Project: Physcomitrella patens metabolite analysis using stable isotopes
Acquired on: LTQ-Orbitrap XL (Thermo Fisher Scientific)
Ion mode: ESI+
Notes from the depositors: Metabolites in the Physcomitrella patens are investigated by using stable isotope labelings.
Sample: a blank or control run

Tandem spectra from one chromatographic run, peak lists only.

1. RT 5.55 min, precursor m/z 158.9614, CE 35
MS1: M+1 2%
ProductMz:
97.0495, 107.0204, 114.9641, 117.0731, 118.0289, 128.9913
norm. int.:
100, 9, 19, 31, 9, 8

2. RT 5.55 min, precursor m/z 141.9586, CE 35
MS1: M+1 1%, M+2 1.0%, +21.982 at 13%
ProductMz:
98.0249, 114.0146
norm. int.:
100, 10

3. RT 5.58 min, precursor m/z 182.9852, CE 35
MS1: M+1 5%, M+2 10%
ProductMz:
141.9567
norm. int.:
100

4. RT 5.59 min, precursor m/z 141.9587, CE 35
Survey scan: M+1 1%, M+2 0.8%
ProductMz:
98.0578, 114.0256
norm. int.:
100, 9

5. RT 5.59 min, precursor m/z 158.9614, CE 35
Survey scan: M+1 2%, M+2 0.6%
ProductMz:
97.0586, 107.0607, 115.0097, 117.0359, 118.0439, 129.0464
norm. int.:
100, 9, 18, 28, 8, 8

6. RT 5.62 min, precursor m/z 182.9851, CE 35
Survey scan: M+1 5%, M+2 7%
ProductMz:
141.9770
norm. int.:
100

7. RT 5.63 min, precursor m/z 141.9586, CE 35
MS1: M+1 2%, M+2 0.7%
ProductMz:
98.0715, 114.1373
norm. int.:
100, 10

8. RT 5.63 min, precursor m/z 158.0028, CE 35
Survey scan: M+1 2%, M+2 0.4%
ProductMz:
107.0475, 117.0234
norm. int.:
31, 100

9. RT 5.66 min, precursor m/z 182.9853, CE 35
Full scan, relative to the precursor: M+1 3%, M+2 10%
ProductMz:
141.9726
norm. int.:
100

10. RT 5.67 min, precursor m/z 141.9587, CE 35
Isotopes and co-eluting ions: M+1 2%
ProductMz:
98.0630, 114.0123
norm. int.:
100, 9

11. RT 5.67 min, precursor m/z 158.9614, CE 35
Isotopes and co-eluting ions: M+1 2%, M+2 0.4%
ProductMz:
97.0457, 107.1255, 115.0515, 117.0396, 118.0145, 129.1103, 150.0408
norm. int.:
100, 10, 17, 35, 8, 8, 15

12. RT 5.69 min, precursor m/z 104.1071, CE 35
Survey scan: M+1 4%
ProductMz:
58.1225, 60.1798, 83.7224, 86.1921, 92.4663
norm. int.:
7, 100, 11, 5, 5

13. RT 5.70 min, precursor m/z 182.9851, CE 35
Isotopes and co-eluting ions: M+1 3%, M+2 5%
ProductMz:
142.0257
norm. int.:
100

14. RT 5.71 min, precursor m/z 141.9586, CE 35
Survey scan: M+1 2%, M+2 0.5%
ProductMz:
98.0439, 113.9763
norm. int.:
100, 10

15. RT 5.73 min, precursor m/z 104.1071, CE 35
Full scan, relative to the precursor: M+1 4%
ProductMz:
60.1952, 83.7089, 92.5562
norm. int.:
100, 6, 6

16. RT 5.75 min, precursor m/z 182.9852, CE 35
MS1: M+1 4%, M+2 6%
ProductMz:
141.9766
norm. int.:
100

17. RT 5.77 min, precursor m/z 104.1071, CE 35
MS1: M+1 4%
ProductMz:
62.0819, 71.0881, 98.8812
norm. int.:
54, 31, 100

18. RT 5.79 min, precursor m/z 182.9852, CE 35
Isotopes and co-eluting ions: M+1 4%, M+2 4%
ProductMz:
141.9936
norm. int.:
100

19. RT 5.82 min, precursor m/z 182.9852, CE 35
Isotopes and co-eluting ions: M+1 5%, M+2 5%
ProductMz:
139.1327, 141.9914
norm. int.:
4, 100

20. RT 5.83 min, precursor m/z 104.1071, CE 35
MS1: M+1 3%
ProductMz:
60.2359, 83.5964, 86.2006, 87.0632
norm. int.:
32, 8, 52, 100

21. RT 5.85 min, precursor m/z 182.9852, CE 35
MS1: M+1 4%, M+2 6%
ProductMz:
139.1417, 142.0139
norm. int.:
4, 100

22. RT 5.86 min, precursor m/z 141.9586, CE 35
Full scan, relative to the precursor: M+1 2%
ProductMz:
98.0179, 114.0377
norm. int.:
100, 11

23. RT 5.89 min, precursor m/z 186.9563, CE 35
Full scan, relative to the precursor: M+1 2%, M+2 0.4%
ProductMz:
97.0368, 114.9917, 124.9831, 128.9987, 143.0860, 146.0028, 163.9811
norm. int.:
18, 29, 23, 9, 22, 100, 9

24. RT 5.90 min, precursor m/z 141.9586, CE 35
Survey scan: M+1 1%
ProductMz:
98.0677, 113.9888
norm. int.:
100, 10

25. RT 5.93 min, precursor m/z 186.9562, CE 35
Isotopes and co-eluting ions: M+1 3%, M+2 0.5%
ProductMz:
97.1219, 115.0592, 125.1235, 128.9803, 143.0875, 145.9557, 163.9958
norm. int.:
16, 30, 23, 9, 21, 100, 10

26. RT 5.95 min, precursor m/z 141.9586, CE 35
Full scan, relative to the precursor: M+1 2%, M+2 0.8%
ProductMz:
98.0625, 113.9934
norm. int.:
100, 11

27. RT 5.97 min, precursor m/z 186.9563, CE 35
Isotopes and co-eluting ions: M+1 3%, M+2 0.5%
ProductMz:
97.1356, 114.9971, 125.0043, 129.1034, 142.9100, 145.9548, 163.9822
norm. int.:
18, 29, 24, 9, 24, 100, 10

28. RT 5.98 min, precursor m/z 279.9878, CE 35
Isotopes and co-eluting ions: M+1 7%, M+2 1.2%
ProductMz:
177.9157, 197.9591, 220.0785, 226.0155, 234.0633, 238.8918, 243.8209, 261.2761, 261.9826
norm. int.:
7, 46, 4, 6, 74, 7, 100, 11, 21

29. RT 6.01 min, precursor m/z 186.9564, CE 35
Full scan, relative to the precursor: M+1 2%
ProductMz:
97.0064, 115.1031, 125.0004, 129.0037, 143.0182, 145.9901, 163.9438
norm. int.:
17, 29, 24, 9, 22, 100, 10

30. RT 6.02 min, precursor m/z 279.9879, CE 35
ProductMz:
177.9571, 198.0018, 204.8801, 219.9852, 221.2310, 226.1412, 233.9560, 238.9974, 243.9008, 261.7726, 271.1613
norm. int.:
5, 40, 8, 6, 5, 5, 88, 10, 92, 100, 4

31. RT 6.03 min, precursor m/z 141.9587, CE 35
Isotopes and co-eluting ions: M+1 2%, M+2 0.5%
ProductMz:
98.0558, 114.0388
norm. int.:
100, 10

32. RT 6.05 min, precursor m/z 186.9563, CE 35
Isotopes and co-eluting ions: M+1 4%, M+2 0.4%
ProductMz:
97.0595, 115.0302, 124.9876, 129.0367, 143.0262, 146.0035, 163.9061
norm. int.:
16, 31, 26, 9, 22, 100, 10

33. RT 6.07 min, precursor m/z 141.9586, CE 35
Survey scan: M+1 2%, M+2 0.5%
ProductMz:
98.0518, 114.0328
norm. int.:
100, 10

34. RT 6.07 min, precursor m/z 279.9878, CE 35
ProductMz:
198.0004, 204.8398, 234.0494, 238.8458, 244.0281, 261.8063, 271.0501
norm. int.:
9, 5, 17, 5, 30, 100, 5

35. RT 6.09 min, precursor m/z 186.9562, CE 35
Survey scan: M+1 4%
ProductMz:
97.0413, 115.0003, 125.0175, 128.9775, 142.9834, 145.9816, 163.9533
norm. int.:
16, 31, 23, 11, 25, 100, 10

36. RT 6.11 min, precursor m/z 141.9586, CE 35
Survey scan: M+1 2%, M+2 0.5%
ProductMz:
98.0858, 113.9979
norm. int.:
100, 11

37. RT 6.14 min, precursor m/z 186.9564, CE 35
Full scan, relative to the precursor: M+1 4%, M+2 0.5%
ProductMz:
97.0766, 114.9933, 125.0107, 129.0474, 143.0430, 145.9811, 163.8520
norm. int.:
18, 30, 25, 9, 21, 100, 11

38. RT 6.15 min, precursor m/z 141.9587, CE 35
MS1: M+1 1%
ProductMz:
98.0297, 114.0000
norm. int.:
100, 10

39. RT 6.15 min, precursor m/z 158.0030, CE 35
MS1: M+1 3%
ProductMz:
107.0427, 117.0392
norm. int.:
32, 100

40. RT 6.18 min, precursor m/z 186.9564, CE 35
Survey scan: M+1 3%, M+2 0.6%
ProductMz:
97.0543, 114.9777, 124.9964, 128.9886, 143.0425, 145.9882, 163.8837
norm. int.:
17, 30, 24, 9, 21, 100, 10

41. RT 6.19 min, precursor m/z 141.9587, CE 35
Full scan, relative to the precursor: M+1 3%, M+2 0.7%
ProductMz:
98.0482, 114.0319
norm. int.:
100, 10

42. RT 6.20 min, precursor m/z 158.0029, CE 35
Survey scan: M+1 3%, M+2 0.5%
ProductMz:
107.1144, 117.0325
norm. int.:
31, 100

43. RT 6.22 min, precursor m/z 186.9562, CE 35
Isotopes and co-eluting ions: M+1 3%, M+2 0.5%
ProductMz:
97.0313, 115.0428, 125.0317, 129.0032, 143.0048, 145.9803, 163.9918
norm. int.:
16, 29, 22, 9, 23, 100, 10

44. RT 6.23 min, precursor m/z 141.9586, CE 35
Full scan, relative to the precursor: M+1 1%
ProductMz:
98.0686, 114.0280
norm. int.:
100, 10

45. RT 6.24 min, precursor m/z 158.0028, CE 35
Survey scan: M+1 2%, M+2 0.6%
ProductMz:
107.0664, 117.0390
norm. int.:
29, 100

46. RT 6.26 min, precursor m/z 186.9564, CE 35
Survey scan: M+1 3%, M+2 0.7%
ProductMz:
97.0690, 115.0024, 125.0061, 129.0025, 143.0515, 146.0245, 163.9014
norm. int.:
16, 28, 23, 9, 22, 100, 10

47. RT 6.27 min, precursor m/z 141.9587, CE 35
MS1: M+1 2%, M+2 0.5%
ProductMz:
98.0209, 114.0296
norm. int.:
100, 11

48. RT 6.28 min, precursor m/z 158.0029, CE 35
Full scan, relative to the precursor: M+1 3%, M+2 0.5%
ProductMz:
107.0440, 117.0370
norm. int.:
31, 100

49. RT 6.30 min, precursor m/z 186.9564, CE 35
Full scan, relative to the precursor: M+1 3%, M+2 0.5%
ProductMz:
97.0478, 114.9912, 125.0185, 129.0548, 143.0215, 145.9974, 163.9092
norm. int.:
16, 30, 23, 9, 22, 100, 10

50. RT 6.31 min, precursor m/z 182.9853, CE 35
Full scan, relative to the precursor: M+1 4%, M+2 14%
ProductMz:
141.9848
norm. int.:
100

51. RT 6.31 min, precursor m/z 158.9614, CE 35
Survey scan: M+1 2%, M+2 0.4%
ProductMz:
97.0321, 107.0495, 115.0255, 117.0290, 118.0124, 129.0000
norm. int.:
100, 5, 18, 20, 9, 9

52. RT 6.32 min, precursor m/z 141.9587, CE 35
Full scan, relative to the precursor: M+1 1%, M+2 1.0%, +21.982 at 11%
ProductMz:
98.0119, 113.9581
norm. int.:
100, 9

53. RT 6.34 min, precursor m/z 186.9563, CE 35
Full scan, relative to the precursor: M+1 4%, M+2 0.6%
ProductMz:
97.0644, 115.0051, 125.0746, 129.0141, 142.9138, 145.9755, 163.8904
norm. int.:
16, 33, 26, 9, 25, 100, 11

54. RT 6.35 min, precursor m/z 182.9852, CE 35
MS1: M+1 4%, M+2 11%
ProductMz:
141.9728
norm. int.:
100

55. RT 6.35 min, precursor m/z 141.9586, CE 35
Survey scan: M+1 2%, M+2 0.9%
ProductMz:
98.0460, 114.0166
norm. int.:
100, 10

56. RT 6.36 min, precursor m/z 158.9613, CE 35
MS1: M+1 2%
ProductMz:
97.0349, 107.0524, 115.0033, 117.0396, 118.0244, 129.0003
norm. int.:
100, 6, 21, 21, 8, 8

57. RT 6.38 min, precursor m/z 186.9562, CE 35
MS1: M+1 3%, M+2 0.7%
ProductMz:
97.0523, 115.1092, 125.0613, 129.0338, 143.0243, 145.9897, 163.8908
norm. int.:
16, 28, 23, 9, 23, 100, 10

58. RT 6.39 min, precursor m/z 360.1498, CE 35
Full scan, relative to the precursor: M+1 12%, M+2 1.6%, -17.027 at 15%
ProductMz:
127.0829, 163.0255, 180.0920, 288.9871, 306.8686, 323.9215, 324.7180, 342.0820, 342.7845
norm. int.:
5, 4, 6, 14, 11, 12, 100, 10, 68

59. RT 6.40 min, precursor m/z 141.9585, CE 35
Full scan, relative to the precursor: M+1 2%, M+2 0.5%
ProductMz:
98.0412, 114.0081
norm. int.:
100, 10

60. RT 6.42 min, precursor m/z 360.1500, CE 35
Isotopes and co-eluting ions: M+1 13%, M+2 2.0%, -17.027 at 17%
ProductMz:
162.8804, 180.0673, 198.1718, 276.8453, 289.0329, 306.8124, 324.0855, 324.8296, 342.1695, 342.8776
norm. int.:
5, 6, 6, 6, 14, 13, 31, 100, 25, 69

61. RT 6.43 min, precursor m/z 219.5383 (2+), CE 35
ProductMz:
145.0879, 162.9394, 186.9677, 190.0412, 199.0079, 201.3023, 207.6365, 210.4711, 234.9923, 275.8071
norm. int.:
15, 4, 5, 12, 100, 4, 5, 5, 4, 31

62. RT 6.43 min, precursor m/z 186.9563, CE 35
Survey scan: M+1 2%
ProductMz:
97.0560, 115.0186, 125.0127, 129.0453, 142.9320, 145.9528, 163.9697, 169.1150
norm. int.:
16, 31, 25, 10, 24, 100, 10, 9

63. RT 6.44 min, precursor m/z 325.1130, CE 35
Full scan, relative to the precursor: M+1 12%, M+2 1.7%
ProductMz:
127.0763, 145.0744, 163.1063, 246.9827, 271.0397, 279.0059, 288.8350, 306.8877
norm. int.:
44, 47, 50, 8, 14, 5, 100, 27

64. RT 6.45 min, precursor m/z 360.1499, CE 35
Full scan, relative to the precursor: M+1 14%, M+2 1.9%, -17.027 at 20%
ProductMz:
180.0820, 198.1461, 276.8124, 288.9620, 306.9218, 324.0194, 324.7999, 342.7022
norm. int.:
5, 5, 7, 15, 11, 14, 100, 77

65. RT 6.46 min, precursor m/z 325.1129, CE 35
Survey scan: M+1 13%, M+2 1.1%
ProductMz:
97.1360, 127.1122, 144.9682, 162.9350, 246.9695, 253.1742, 258.8382, 270.9429, 279.0588, 282.0411, 288.3368, 289.0766, 306.2037, 307.1008
norm. int.:
14, 57, 78, 100, 12, 7, 25, 31, 8, 4, 41, 87, 10, 34

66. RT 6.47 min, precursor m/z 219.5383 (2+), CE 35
ProductMz:
145.0807, 187.0932, 190.0726, 199.0570, 207.6641, 210.4476, 234.8826, 275.8920
norm. int.:
15, 5, 13, 100, 5, 6, 4, 26

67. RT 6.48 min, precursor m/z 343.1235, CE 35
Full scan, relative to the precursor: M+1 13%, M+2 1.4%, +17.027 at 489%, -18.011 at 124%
ProductMz:
283.0508, 288.7390, 297.1509, 301.9918, 305.3675, 306.8384, 324.9315, 327.2312, 334.0981, 334.7380
norm. int.:
6, 12, 11, 12, 5, 11, 100, 14, 4, 6

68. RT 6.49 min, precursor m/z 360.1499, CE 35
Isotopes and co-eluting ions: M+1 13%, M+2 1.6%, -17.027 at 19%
ProductMz:
180.0527, 198.0444, 288.9579, 306.7852, 324.0370, 324.7817, 341.3920, 342.6758
norm. int.:
5, 5, 14, 12, 14, 100, 4, 83

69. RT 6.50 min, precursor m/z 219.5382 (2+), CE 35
ProductMz:
145.0363, 187.0436, 190.0073, 199.0262, 210.4720, 235.0107, 275.7494
norm. int.:
15, 5, 11, 100, 6, 4, 30

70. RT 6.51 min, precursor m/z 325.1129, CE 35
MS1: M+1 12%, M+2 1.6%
ProductMz:
127.1629, 145.1259, 162.8703, 247.1782, 253.0489, 258.0218, 258.7250, 271.0983, 278.9822, 281.9849, 283.8668, 288.9430, 306.7963
norm. int.:
55, 52, 81, 7, 5, 6, 21, 27, 12, 4, 6, 100, 36

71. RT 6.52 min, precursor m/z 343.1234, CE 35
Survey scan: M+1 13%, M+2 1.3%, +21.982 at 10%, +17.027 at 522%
ProductMz:
145.0423, 216.9312, 253.1963, 297.0370, 299.1057, 300.9603, 301.8828, 311.2755, 324.0429, 324.8216, 326.9946, 328.0768, 333.8894
norm. int.:
7, 6, 6, 25, 5, 11, 6, 4, 14, 100, 17, 5, 10

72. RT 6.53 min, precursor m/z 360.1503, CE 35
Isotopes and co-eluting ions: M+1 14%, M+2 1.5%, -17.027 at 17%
ProductMz:
180.0600, 198.0633, 276.8376, 288.8358, 306.8772, 323.8217, 324.7451, 342.0867, 342.7875
norm. int.:
5, 6, 5, 14, 9, 11, 100, 21, 62

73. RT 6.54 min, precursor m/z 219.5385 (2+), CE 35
ProductMz:
145.0443, 148.0813, 163.2171, 175.9852, 178.0471, 179.0740, 187.1065, 190.0437, 199.0426, 201.1127, 207.7737, 210.4565, 234.9359, 275.7916
norm. int.:
13, 11, 6, 8, 7, 4, 6, 11, 100, 10, 4, 5, 5, 26

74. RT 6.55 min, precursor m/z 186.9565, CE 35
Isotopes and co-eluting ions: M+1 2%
ProductMz:
97.0856, 114.9950, 125.0242, 129.0451, 141.1284, 142.9194, 145.9436, 163.9644, 169.0730, 170.2104
norm. int.:
18, 30, 23, 7, 5, 25, 100, 10, 5, 4

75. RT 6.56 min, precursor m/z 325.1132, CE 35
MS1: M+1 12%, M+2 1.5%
ProductMz:
97.1329, 145.0035, 163.0069, 247.0323, 271.2037, 278.9278, 280.0477, 281.2432, 283.9829, 288.2691, 289.0680, 297.1979, 306.9307, 308.8976
norm. int.:
16, 89, 84, 15, 22, 42, 10, 15, 20, 21, 100, 13, 85, 10

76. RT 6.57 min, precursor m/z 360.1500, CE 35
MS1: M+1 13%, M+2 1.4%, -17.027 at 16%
ProductMz:
180.1194, 198.1379, 276.8103, 288.9844, 306.8511, 323.8201, 324.7165, 342.0360, 342.8261
norm. int.:
6, 5, 5, 13, 10, 9, 100, 22, 65

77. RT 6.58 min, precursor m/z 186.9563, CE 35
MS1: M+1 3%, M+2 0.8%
ProductMz:
97.0018, 115.0341, 125.0831, 128.9652, 143.0390, 145.9985, 163.9592
norm. int.:
17, 28, 25, 9, 24, 100, 10

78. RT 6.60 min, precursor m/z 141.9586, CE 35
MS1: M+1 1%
ProductMz:
98.0471, 114.0398
norm. int.:
100, 10

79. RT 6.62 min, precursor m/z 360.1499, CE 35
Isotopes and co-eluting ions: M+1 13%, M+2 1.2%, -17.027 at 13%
ProductMz:
145.0504, 180.1589, 198.1295, 258.7733, 276.7184, 288.2912, 289.0118, 318.8948, 324.2953, 324.9396, 341.3113, 342.3166, 342.9506, 345.0578
norm. int.:
7, 7, 7, 8, 12, 7, 18, 7, 44, 100, 8, 50, 80, 6

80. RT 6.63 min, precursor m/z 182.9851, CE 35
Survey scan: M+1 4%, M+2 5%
ProductMz:
141.9961
norm. int.:
100

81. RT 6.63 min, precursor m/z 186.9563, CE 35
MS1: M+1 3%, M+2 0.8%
ProductMz:
97.0613, 115.0621, 125.1071, 129.0022, 142.9822, 145.9609, 163.9121
norm. int.:
18, 31, 26, 8, 24, 100, 10

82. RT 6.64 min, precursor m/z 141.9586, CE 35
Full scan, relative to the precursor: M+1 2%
ProductMz:
98.0571, 114.0087
norm. int.:
100, 9

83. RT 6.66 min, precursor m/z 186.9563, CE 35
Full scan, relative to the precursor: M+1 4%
ProductMz:
97.0280, 115.0061, 125.1228, 129.0417, 142.9092, 145.9403, 163.9131
norm. int.:
17, 29, 23, 8, 26, 100, 9

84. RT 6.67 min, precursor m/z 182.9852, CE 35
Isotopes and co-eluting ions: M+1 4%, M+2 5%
ProductMz:
142.0049
norm. int.:
100

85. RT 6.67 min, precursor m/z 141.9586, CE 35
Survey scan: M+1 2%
ProductMz:
98.0128, 114.0219
norm. int.:
100, 10

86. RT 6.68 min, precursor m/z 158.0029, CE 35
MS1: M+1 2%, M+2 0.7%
ProductMz:
107.0739, 117.0376
norm. int.:
32, 100

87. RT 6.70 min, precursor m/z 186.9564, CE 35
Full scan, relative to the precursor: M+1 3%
ProductMz:
97.0715, 114.9974, 125.0113, 129.0096, 142.9428, 145.9537, 163.9508
norm. int.:
17, 30, 25, 10, 24, 100, 9

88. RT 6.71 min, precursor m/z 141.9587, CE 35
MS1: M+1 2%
ProductMz:
98.0408, 113.9905
norm. int.:
100, 11

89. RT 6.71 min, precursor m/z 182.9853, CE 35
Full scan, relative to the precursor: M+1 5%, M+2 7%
ProductMz:
142.0001
norm. int.:
100

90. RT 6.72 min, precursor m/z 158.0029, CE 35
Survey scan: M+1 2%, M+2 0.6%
ProductMz:
107.0620, 117.0433
norm. int.:
30, 100

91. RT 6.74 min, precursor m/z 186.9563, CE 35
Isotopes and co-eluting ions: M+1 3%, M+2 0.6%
ProductMz:
97.0561, 115.0161, 124.9832, 129.0697, 143.0186, 146.0879, 163.8906
norm. int.:
18, 33, 24, 9, 26, 100, 11
